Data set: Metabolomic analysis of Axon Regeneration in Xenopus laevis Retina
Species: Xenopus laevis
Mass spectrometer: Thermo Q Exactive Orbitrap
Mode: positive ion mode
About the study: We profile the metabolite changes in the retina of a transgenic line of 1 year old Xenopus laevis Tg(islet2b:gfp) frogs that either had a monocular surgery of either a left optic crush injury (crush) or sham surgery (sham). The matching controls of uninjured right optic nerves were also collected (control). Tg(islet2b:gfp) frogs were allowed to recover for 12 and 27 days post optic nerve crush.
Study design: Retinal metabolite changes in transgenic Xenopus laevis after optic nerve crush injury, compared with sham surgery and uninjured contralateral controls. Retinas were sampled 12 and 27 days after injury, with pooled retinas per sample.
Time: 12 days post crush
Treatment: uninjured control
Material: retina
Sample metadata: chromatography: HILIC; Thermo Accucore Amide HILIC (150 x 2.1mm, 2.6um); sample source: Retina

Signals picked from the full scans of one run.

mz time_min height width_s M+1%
261.1305 1.91 2.1e7 4 9
300.3256 1.91 1.9e7 4 20
105.1106 1.91 1.8e7 4 -
282.3152 1.91 1.7e7 4 17
305.1566 1.91 1.7e7 4 13
180.0588 1.91 1.4e7 4 9
273.1668 1.91 1.4e7 4 12
318.2917 1.91 1.3e7 4 19
360.3618 1.91 1.3e7 4 30
133.0760 1.91 1.2e7 4 10
95.0608 1.91 1.1e7 4 -
300.2012 1.91 1.1e7 4 13
353.1447 1.91 1.1e7 4 27
344.2273 1.91 1.1e7 4 13
233.2010 1.91 1.1e7 4 15
125.1074 1.91 1.0e7 4 6
256.1751 1.91 1.0e7 4 11
167.1541 1.91 9.5e6 4 9
349.1827 1.91 8.9e6 4 17
388.2533 1.91 8.5e6 4 15
277.1137 1.91 8.3e6 4 21
132.1019 1.91 7.7e6 4 -
331.2086 1.91 7.7e6 4 10
198.0975 1.91 7.6e6 4 -
228.2683 1.91 7.4e6 4 16
346.3099 1.91 7.1e6 4 27
301.0747 1.91 7.0e6 4 -
337.1458 1.91 6.7e6 4 21
144.9820 1.91 6.6e6 4 -
118.0864 1.91 6.4e6 4 -
432.2796 1.91 6.3e6 4 17
352.1818 1.91 6.0e6 4 24
141.1385 1.91 5.8e6 4 -
476.3058 1.91 5.6e6 4 20
393.2087 1.91 5.5e6 4 19
365.1567 1.91 5.3e6 4 14
212.1490 1.91 5.2e6 4 -
195.1225 1.91 5.0e6 4 -
532.3836 1.91 4.8e6 4 31
251.1849 1.91 4.8e6 4 -
326.3776 1.91 4.7e6 4 21
277.1045 1.91 4.6e6 4 -
318.2787 1.91 4.6e6 4 23
321.1305 1.91 4.6e6 4 21
576.4096 1.91 4.6e6 4 39
139.1228 1.91 4.5e6 4 -
69.0454 1.91 4.3e6 4 -
100.1125 1.91 4.3e6 4 -
620.4358 1.91 4.3e6 4 30
520.3319 1.91 4.2e6 4 25
409.1828 1.91 4.0e6 4 21
566.3446 1.91 4.0e6 4 35
314.3048 1.91 4.0e6 4 19
610.3706 1.91 3.9e6 4 43
493.3128 1.91 3.9e6 4 24
488.3572 1.91 3.9e6 4 30
118.1228 1.91 3.9e6 4 -
296.2943 1.91 3.8e6 4 -
312.2891 1.91 3.7e6 4 -
437.2351 1.91 3.6e6 4 16
453.2089 1.91 3.6e6 4 -
270.2788 1.91 3.6e6 4 -
654.3969 1.91 3.5e6 4 38
553.3129 1.91 3.4e6 4 -
127.1230 1.91 3.3e6 4 -
393.2852 1.91 3.2e6 4 26
271.2740 1.91 3.2e6 4 -
119.1180 1.91 3.2e6 4 -
522.3185 1.91 3.1e6 4 22
239.1486 1.91 3.1e6 4 -
631.3001 1.91 3.0e6 4 36
116.1072 1.91 3.0e6 4 -
527.2738 1.91 3.0e6 4 28
597.3389 1.91 3.0e6 4 31
449.2866 1.91 2.9e6 4 -
111.0919 1.91 2.9e6 4 -
106.0460 1.91 2.9e6 4 -
537.3389 1.91 2.9e6 4 34
220.0900 1.91 2.9e6 4 -
348.3255 1.91 2.8e6 4 27
121.9745 1.91 2.8e6 4 -
146.9802 1.91 2.8e6 4 -
497.2350 1.91 2.8e6 4 -
313.3207 1.91 2.7e6 4 21
478.2923 1.91 2.7e6 4 20
74.0970 1.97 1.1e7 10 -
284.3305 2.00 5.4e8 4 20
104.1072 2.00 8.5e7 4 5
279.0927 2.00 8.4e7 5 18
332.3304 2.00 5.7e7 4 26
304.2992 2.00 5.5e7 4 23
256.2993 2.00 4.9e7 4 18
86.0969 2.00 3.9e7 5 4
316.2112 2.00 3.8e7 5 16
298.3098 2.00 3.7e7 4 21
146.1173 2.00 3.0e7 4 7
205.0790 2.00 2.8e7 5 11
324.1504 2.00 2.0e7 5 23
113.1075 2.00 2.0e7 4 7
300.3254 2.00 1.7e7 4 20
105.0426 2.00 1.7e7 3 6
180.0587 2.00 1.5e7 4 8
300.2011 2.00 1.3e7 4 12
263.0884 2.00 1.3e7 4 18
318.2915 2.00 1.3e7 4 20
217.1043 2.00 1.2e7 4 -
102.0916 2.00 1.2e7 4 -
360.3616 2.00 1.2e7 4 28
344.2271 2.00 1.1e7 4 17
133.0759 2.00 1.1e7 5 8
256.1749 2.00 1.0e7 4 13
261.1303 2.00 1.0e7 3 -
282.3150 2.00 1.0e7 4 17
305.1564 2.00 1.0e7 3 17
352.1816 2.00 9.9e6 5 27
198.0974 2.00 9.2e6 4 5
388.2531 2.00 9.2e6 5 14
125.1073 2.00 8.8e6 4 -
337.1456 2.00 8.4e6 4 19
273.1666 2.00 8.4e6 3 12
353.1446 2.00 7.3e6 5 26
432.2794 2.00 7.3e6 5 19
233.2008 2.00 7.0e6 4 -
212.1489 2.00 5.9e6 5 11
88.1125 2.00 5.7e6 4 -
228.2682 2.00 5.7e6 4 18
349.1825 2.00 5.6e6 3 15
476.3056 2.00 5.5e6 5 23
277.1135 2.00 5.5e6 5 -
195.1224 2.00 5.4e6 4 8
346.3096 2.00 5.3e6 4 30
167.1540 2.00 4.7e6 5 -
118.0863 2.00 4.7e6 4 -
488.3571 2.00 4.6e6 5 24
460.2682 2.00 4.6e6 5 29
532.3832 2.00 4.5e6 5 33
576.4094 2.00 4.4e6 5 33
87.0921 2.00 4.4e6 5 -
564.3578 2.00 4.2e6 5 18
331.2084 2.00 4.2e6 3 -
520.3318 2.00 4.2e6 5 22
141.1384 2.00 4.1e6 4 -
240.1800 2.00 4.0e6 5 7
610.3704 2.00 4.0e6 5 25
566.3443 2.00 4.0e6 5 30
220.0899 2.00 3.9e6 5 -
318.2785 2.00 3.9e6 4 17
132.1018 2.00 3.8e6 5 -
393.2085 2.00 3.8e6 4 -
139.1228 2.00 3.8e6 4 -
522.3182 2.00 3.7e6 4 24
620.4357 2.00 3.7e6 4 27
79.9902 2.00 3.7e6 4 -
251.1848 2.00 3.6e6 4 13
342.1011 2.00 3.5e6 3 22
326.3774 2.00 3.3e6 5 -
321.1303 2.00 3.3e6 5 -
365.1565 2.00 3.2e6 3 -
196.2057 2.00 3.2e6 4 -
239.1484 2.00 3.1e6 4 -
313.3205 2.00 3.1e6 5 20
268.2112 2.00 3.1e6 5 7
314.3046 2.00 3.1e6 5 23
444.3309 2.00 3.0e6 5 32
393.2851 2.00 3.0e6 5 -
330.2267 2.00 2.8e6 4 24
197.1282 2.00 2.8e6 5 -
478.2921 2.00 2.8e6 4 27
654.3965 2.00 2.8e6 5 28
69.0454 2.00 2.7e6 5 -
299.3052 2.00 2.7e6 6 20
285.2895 2.00 2.7e6 4 19
271.2738 2.00 2.7e6 5 22
83.0608 2.02 7.5e7 5 4
81.0452 2.04 1.0e7 6 5
123.0791 2.04 9.7e6 5 5
95.0607 2.04 8.6e6 6 -
74.0970 2.14 9.8e6 10 -
83.0608 2.19 5.0e7 6 -
95.0607 2.21 8.8e6 6 -
83.0608 2.23 7.8e7 9 -
81.0452 2.25 7.7e6 8 5
83.0608 2.26 6.9e7 4 -
104.1072 2.28 8.2e6 4 6
95.0607 2.28 7.4e6 4 5
86.0968 2.28 6.0e6 3 -
83.0607 2.33 7.9e7 5 5
83.0608 2.35 8.9e7 5 4
95.0607 2.37 8.8e6 6 -
82.0530 2.37 4.8e6 10 -
83.0608 2.38 9.0e7 4 4
81.0452 2.38 1.0e7 8 -
81.0452 2.47 1.2e7 3 5
82.0530 2.47 5.1e6 4 5
205.0789 2.47 3.6e6 17 12
83.0607 2.49 1.2e8 4 4
284.3303 2.49 6.6e7 17 -
332.3301 2.49 3.2e7 9 24
95.0607 2.49 1.2e7 7 6
360.3613 2.49 8.9e6 13 26
316.2110 2.49 6.3e6 19 -
324.1502 2.49 4.9e6 16 23
104.1072 2.49 4.4e6 4 -
87.0921 2.49 4.1e6 40 6
280.0959 2.49 2.8e6 17 11
83.0608 2.51 1.1e8 4 5
81.0452 2.51 1.3e7 7 -
83.0608 2.54 1.1e8 5 -
95.0606 2.56 1.0e7 5 -
83.0608 2.58 9.6e7 4 -
74.0969 2.59 1.0e7 3 -
137.0455 2.59 9.3e6 8 -
284.3303 2.61 7.6e7 7 -
332.3301 2.61 3.4e7 7 -
74.0969 2.61 2.1e7 18 -
304.2989 2.61 9.8e6 5 -
83.0608 2.63 9.8e7 4 -
316.2109 2.63 1.3e7 5 18
337.2395 2.66 1.8e7 15 10
279.0925 2.66 1.6e7 17 -
272.2575 2.66 3.1e6 13 -
137.0455 2.72 1.4e7 3 -
86.0968 2.73 1.2e7 5 5
104.1072 2.73 1.0e7 5 6
102.0915 2.73 4.2e6 5 7
146.1172 2.73 4.0e6 5 8
105.0425 2.73 3.5e6 5 4
304.2989 2.75 1.2e7 6 22
256.2991 2.75 8.0e6 6 19
298.3095 2.75 7.7e6 6 20
300.3252 2.75 4.1e6 6 21
284.3303 2.77 8.7e7 3 24
137.0454 2.77 3.1e7 10 -
182.1032 2.77 7.4e6 19 -
836.5200 2.77 6.0e6 14 52
154.0719 2.77 5.4e6 10 5
178.0719 2.77 4.1e6 7 8
838.5368 2.77 3.1e6 8 62
74.0970 2.79 1.7e7 7 -
81.0451 2.79 1.3e7 6 -
83.0607 2.82 1.0e8 4 -
81.0451 2.82 1.4e7 3 5
82.0530 2.82 5.9e6 21 -
123.0790 2.82 5.8e6 23 -
137.0454 2.89 2.6e7 4 6
95.0606 2.91 1.2e7 6 -
279.0925 2.91 7.1e6 8 -
304.2989 2.91 6.1e6 8 -
284.3302 2.93 5.3e7 5 -
81.0452 2.96 1.3e7 5 -
83.0607 2.98 1.0e8 12 -
95.0606 2.98 1.1e7 7 -
123.0790 2.98 5.8e6 5 -
284.3303 3.00 6.7e7 7 -
86.0968 3.00 3.5e6 4 -
104.1072 3.00 2.7e6 4 -
83.0608 3.01 8.2e7 6 -
81.0451 3.03 1.5e7 19 -
878.5668 3.03 1.2e7 5 56
97.0399 3.03 2.7e6 18 -
83.0608 3.05 9.4e7 4 -
95.0606 3.05 1.2e7 20 -
83.0607 3.07 9.3e7 5 -
834.5987 3.08 4.2e6 4 -
804.5516 3.08 3.4e6 4 54
83.0608 3.10 8.0e7 4 -
806.5674 3.10 8.5e6 4 49
74.0969 3.12 1.5e7 13 -
86.0968 3.12 3.3e6 4 -
83.0608 3.14 9.4e7 4 -
100.1123 3.17 4.9e6 17 -
83.0608 3.19 9.9e7 4 -
81.0452 3.20 1.4e7 12 4
732.5519 3.20 1.0e7 4 44
760.5833 3.20 8.2e6 5 46
137.0454 3.22 9.4e6 7 -
83.0608 3.24 8.5e7 7 -
878.5669 3.27 4.7e6 16 57
137.0455 3.31 6.6e6 21 -
83.0608 3.33 8.9e7 14 -
806.5675 3.33 9.7e6 17 50
95.0606 3.33 9.4e6 4 -
74.0969 3.33 8.6e6 5 -
834.5988 3.33 5.0e6 17 51
804.5517 3.33 2.9e6 17 -
74.0970 3.36 7.9e6 7 -
526.2914 3.38 3.2e7 4 30
81.0452 3.38 1.4e7 8 -
82.0530 3.38 5.6e6 43 5
284.3303 3.41 2.6e7 9 -
100.1123 3.41 9.4e6 12 -
95.0606 3.43 1.1e7 19 -
732.5519 3.43 7.0e6 18 42
760.5833 3.43 6.4e6 17 51
81.0452 3.45 1.3e7 6 -
74.0970 3.45 8.3e6 5 -
123.0790 3.45 5.2e6 7 -
329.3152 3.50 3.1e6 4 19
248.2213 3.54 3.2e6 12 15
83.0608 3.55 9.5e7 13 -
100.1123 3.55 1.3e7 18 -
123.0790 3.55 5.1e6 20 -
74.0970 3.57 8.8e6 10 -
83.0608 3.59 9.8e7 5 -
526.2914 3.59 2.6e7 24 30
83.0608 3.62 8.7e7 4 -
83.0608 3.68 9.4e7 7 5
329.3152 3.68 3.8e6 15 22
74.0970 3.69 1.0e7 5 -
102.1279 3.69 4.6e6 3 -
83.0608 3.71 9.8e7 4 4
100.1123 3.73 1.4e7 4 6
301.2840 3.73 5.4e6 6 -
83.0608 3.78 9.6e7 6 -
81.0452 3.80 1.4e7 24 -
95.0607 3.82 1.0e7 5 -
74.0970 3.82 9.4e6 6 -
83.0608 3.83 1.0e8 3 -
568.3382 3.83 5.3e7 22 33
522.3540 3.83 2.0e7 22 28
100.1123 3.83 1.4e7 20 -
496.3383 3.83 1.2e7 21 26
494.3227 3.83 1.1e7 21 27
284.3303 3.83 7.0e6 6 -
542.3226 3.83 6.0e6 22 30
544.3382 3.83 4.3e6 22 27
102.1279 3.87 7.4e6 5 -
118.1226 3.89 3.2e6 4 -
83.0608 3.90 9.4e7 6 -
74.0969 3.92 1.1e7 10 -
118.1226 3.94 6.3e6 9 -
83.0608 3.97 1.0e8 4 -
95.0606 3.97 1.1e7 6 -
284.3303 3.99 8.4e6 23 -
152.0563 3.99 4.3e6 14 7
83.0608 4.01 9.2e7 10 -
102.1279 4.02 1.3e7 18 -
74.0969 4.02 1.2e7 6 -
202.1796 4.02 9.5e6 10 -
82.0530 4.02 5.0e6 36 4
102.0915 4.04 2.8e6 49 6
113.1074 4.09 5.8e6 13 -
95.0606 4.13 1.2e7 13 -
118.1226 4.13 1.2e7 8 -
74.0969 4.16 1.6e7 12 -
202.1796 4.18 2.1e7 8 12
113.1074 4.18 8.1e6 5 -
570.2811 4.18 6.4e6 17 31
118.1226 4.20 9.7e6 10 8
83.0608 4.22 9.6e7 13 -
210.1331 4.22 4.5e6 4 -
81.0452 4.25 1.1e7 4 -
81.0452 4.29 1.2e7 4 -
95.0607 4.29 9.6e6 10 -
74.0969 4.36 1.7e7 13 -
83.0608 4.39 8.0e7 8 -
74.0970 4.39 1.6e7 4 -
81.0452 4.39 1.2e7 3 -
118.1226 4.39 7.9e6 5 -
74.0969 4.43 2.0e7 5 -
210.1331 4.44 2.3e7 9 8
118.1226 4.46 8.0e6 17 -
113.1074 4.46 7.5e6 17 -
88.0761 4.48 3.2e6 26 5
83.0608 4.51 7.3e7 4 -
95.0606 4.51 9.6e6 20 -
102.0552 4.51 3.1e6 153 -
83.0608 4.53 7.6e7 5 -
74.0969 4.53 2.4e7 8 -
104.1072 4.53 2.8e6 7 -
81.0452 4.55 1.1e7 10 -
123.0790 4.55 3.7e6 19 -
104.1071 4.57 4.7e7 5 -
83.0608 4.60 6.6e7 8 -
104.1070 4.60 3.3e7 4 -
74.0969 4.65 2.4e7 7 4
104.1071 4.67 1.2e8 5 0
105.1105 4.67 6.5e6 9 -
166.0858 4.67 3.0e6 9 9
81.0452 4.69 1.1e7 9 -
104.1071 4.71 2.6e8 4 0
83.0608 4.72 6.9e7 13 4
74.0969 4.74 1.6e7 8 -
104.1071 4.76 3.1e8 4 5
104.1071 4.79 2.1e8 9 0
81.0452 4.79 9.9e6 5 -
82.0530 4.79 3.3e6 16 4
95.0607 4.81 6.6e6 5 7
104.1071 4.83 4.0e8 6 0
74.0970 4.83 3.0e7 8 0
105.1105 4.83 2.2e7 5 2
81.0452 4.86 8.3e6 9 -
138.1217 4.86 5.1e6 4 -
123.0790 4.86 2.7e6 17 -
83.0608 4.88 5.9e7 4 -
104.1071 4.90 1.8e8 9 8
104.1071 4.95 1.8e8 3 -
83.0608 4.95 4.6e7 7 -
104.1073 4.97 1.3e8 4 -
138.1218 4.97 2.8e7 6 -
